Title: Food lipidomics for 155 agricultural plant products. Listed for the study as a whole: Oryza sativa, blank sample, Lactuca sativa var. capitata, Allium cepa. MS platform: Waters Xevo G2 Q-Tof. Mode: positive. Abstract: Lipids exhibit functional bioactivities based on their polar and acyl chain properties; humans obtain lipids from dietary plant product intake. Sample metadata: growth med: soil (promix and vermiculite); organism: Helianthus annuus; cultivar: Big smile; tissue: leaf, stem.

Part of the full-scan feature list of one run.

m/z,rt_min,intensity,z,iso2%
571.444,4.69,7.2e2,-,-
570.426,4.72,1.5e3,-,-
712.492,4.72,8.2e2,-,-
910.683,4.75,1.1e3,-,-
965.582,4.75,7.2e2,-,-
805.586,4.78,7.8e2,-,-
838.613,4.78,5.2e2,-,-
662.568,4.82,1.3e3,-,-
779.532,4.82,9.4e2,-,-
770.585,4.82,9.1e2,-,-
678.569,4.82,6.6e2,-,-
808.583,4.82,4.7e2,-,-
748.610,4.82,3.6e2,-,-
932.641,4.82,3.3e2,-,-
842.666,4.85,6.7e2,-,-
118.087,4.85,3.6e2,-,-
801.654,4.89,1.5e3,-,-
903.569,4.89,1.4e3,1,-
747.616,4.89,4.2e2,-,-
949.592,4.92,1.6e3,-,-
896.683,4.92,1.5e3,1,-
842.594,4.92,1.4e3,-,-
950.609,4.92,1.1e3,-,-
391.286,4.92,1.0e3,-,-
712.507,4.92,7.3e2,-,-
169.135,4.92,3.9e2,-,-
640.592,4.94,9.4e2,-,-
660.555,4.97,1.4e3,1,-
998.723,4.98,1.5e3,-,-
533.457,4.98,1.3e3,-,-
1015.759,4.98,1.1e3,-,-
716.534,4.98,6.2e2,-,-
889.494,4.98,5.5e2,-,-
598.423,4.98,5.3e2,-,-
811.607,4.98,4.5e2,-,-
712.485,5.00,9.7e2,1,-
623.549,5.00,9.4e2,-,-
763.596,5.00,6.3e2,-,-
925.705,5.00,5.2e2,-,-
938.732,5.00,3.7e2,-,-
852.665,5.01,1.5e3,1,-
872.637,5.01,7.0e2,-,-
792.562,5.01,6.0e2,-,-
561.485,5.01,4.1e2,-,-
551.424,5.04,1.6e3,-,-
887.575,5.04,1.3e3,-,-
708.514,5.04,3.5e2,-,-
781.557,5.07,1.6e3,-,-
714.510,5.07,1.3e3,-,-
639.571,5.11,1.2e3,-,-
773.584,5.11,1.1e3,-,-
856.596,5.11,3.9e2,-,-
826.652,5.11,3.4e2,-,-
826.618,5.12,6.9e2,-,-
664.592,5.12,4.5e2,-,-
697.484,5.12,3.6e2,-,-
1214.836,5.15,6.4e2,-,-
1465.978,5.19,5.2e2,-,-
899.551,5.21,1.0e3,-,-
896.395,5.21,9.2e2,-,-
896.704,5.21,6.3e2,-,-
1343.330,5.21,3.8e2,-,-
190.952,5.22,3.4e2,-,-
896.935,5.24,4.0e2,-,-
615.245,5.26,7.2e2,-,-
981.536,5.26,4.5e2,-,-
910.521,5.28,1.3e3,1,-
1000.753,5.30,7.7e2,-,-
663.567,5.30,6.9e2,-,-
915.544,5.30,5.3e2,-,-
842.585,5.30,4.1e2,-,-
690.502,5.33,1.4e3,-,-
781.561,5.33,1.0e3,-,-
783.582,5.33,9.2e2,-,-
846.606,5.33,5.6e2,-,-
856.613,5.33,4.6e2,1,-
690.513,5.36,1.5e3,-,-
778.535,5.36,1.4e3,-,-
788.619,5.36,1.2e3,-,-
625.564,5.36,5.8e2,-,-
689.500,5.36,4.3e2,-,-
765.618,5.36,4.2e2,-,-
826.612,5.39,6.4e2,-,-
779.551,5.39,5.9e2,-,-
901.694,5.39,5.4e2,-,-
149.024,5.42,9.0e2,-,-
845.601,5.42,8.8e2,-,-
843.677,5.42,4.0e2,-,-
169.134,5.42,4.0e2,-,-
443.372,5.42,3.8e2,-,-
899.681,5.42,3.2e2,-,-
825.677,5.46,1.5e3,-,-
569.429,5.46,9.4e2,-,-
188.954,5.46,4.7e2,-,-
599.497,5.46,3.8e2,-,-
994.758,5.46,3.6e2,-,-
748.616,5.48,1.0e3,-,-
1020.785,5.48,8.3e2,-,-
884.642,5.48,5.4e2,-,-
1024.776,5.48,5.3e2,-,-
188.959,5.52,1.0e3,-,-
953.613,5.52,6.7e2,-,-
915.520,5.55,9.1e2,-,-
908.514,5.55,6.8e2,-,-
1567.011,5.55,6.2e2,-,-
555.455,5.55,5.0e2,-,-
938.529,5.58,1.3e3,-,-
716.521,5.58,1.0e3,-,-
533.453,5.58,6.9e2,-,-
680.619,5.58,3.3e2,-,-
1591.021,5.60,5.4e2,-,-
568.430,5.60,5.2e2,-,-
641.592,5.62,3.4e2,-,-
783.566,5.65,9.2e2,-,-
896.717,5.65,3.6e2,-,-
995.781,5.68,1.3e3,-,-
900.704,5.68,1.0e3,-,-
1002.738,5.68,1.0e3,-,-
991.613,5.68,5.7e2,-,-
812.596,5.68,4.5e2,-,-
945.567,5.68,3.5e2,-,-
841.641,5.70,9.9e2,-,-
874.588,5.70,9.4e2,-,-
147.935,5.70,7.9e2,-,-
692.504,5.70,7.2e2,-,-
786.592,5.72,1.4e3,-,-
805.672,5.72,3.8e2,-,-
552.532,5.72,3.6e2,-,-
664.585,5.75,1.2e3,-,-
665.589,5.75,1.2e3,-,-
691.479,5.75,9.2e2,-,-
784.564,5.75,8.4e2,1,-
784.599,5.75,7.2e2,-,-
761.595,5.75,6.1e2,-,-
909.540,5.75,5.2e2,-,-
910.682,5.75,4.6e2,-,-
817.664,5.77,1.2e3,-,-
1004.767,5.77,8.9e2,1,-
627.578,5.77,8.6e2,1,-
691.514,5.77,8.5e2,-,-
885.559,5.77,6.9e2,-,-
1058.763,5.77,4.8e2,-,-
896.537,5.79,6.8e2,-,-
761.582,5.79,4.2e2,-,-
860.621,5.79,3.9e2,-,-
1000.740,5.79,3.5e2,-,-
786.601,5.82,1.0e3,-,-
149.024,5.82,9.1e2,-,-
1026.768,5.82,7.7e2,1,-
845.614,5.82,7.4e2,-,-
896.555,5.82,5.6e2,-,-
392.291,5.82,3.7e2,-,-
847.645,5.82,3.3e2,-,-
896.680,5.86,9.8e2,1,32
697.487,5.86,8.1e2,-,-
779.549,5.86,5.2e2,-,-
780.549,5.90,1.5e3,-,-
871.673,5.90,7.8e2,-,-
536.502,5.90,3.6e2,-,-
724.690,5.92,1.3e3,-,-
582.551,5.92,7.0e2,-,-
611.484,5.92,4.1e2,-,-
883.679,5.92,3.5e2,-,-
859.599,5.92,3.3e2,-,-
425.291,5.95,1.3e3,-,-
778.540,5.95,9.1e2,-,-
535.513,5.95,7.2e2,-,-
901.722,5.95,6.0e2,-,-
573.482,5.95,4.9e2,-,-
169.133,5.95,4.4e2,-,-
887.512,5.95,3.7e2,-,-
782.564,5.97,1.6e3,-,-
861.662,5.97,1.2e3,-,-
778.551,5.97,1.2e3,-,-
858.613,5.97,1.1e3,-,-
870.556,5.97,7.7e2,-,-
407.282,5.97,5.1e2,-,-
717.524,5.97,4.7e2,-,-
912.731,5.97,4.2e2,-,-
167.035,5.97,3.6e2,-,-
448.849,5.97,3.5e2,-,-
363.267,6.00,1.5e3,-,-
657.582,6.00,8.0e2,-,-
691.501,6.00,7.1e2,-,-
552.442,6.00,6.4e2,-,-
575.493,6.02,1.3e3,-,-
577.525,6.02,1.1e3,-,-
1003.770,6.02,8.9e2,-,-
449.342,6.02,5.9e2,-,-
787.614,6.02,5.5e2,-,-
378.331,6.02,4.5e2,-,-
747.634,6.06,6.9e2,-,-
887.662,6.06,5.6e2,-,-
826.659,6.06,3.3e2,-,-
403.300,6.06,3.2e2,-,-
844.604,6.09,1.3e3,-,-
871.903,6.09,1.2e3,-,-
593.278,6.09,9.8e2,-,-
784.547,6.09,3.9e2,-,-
1030.781,6.12,1.5e3,-,-
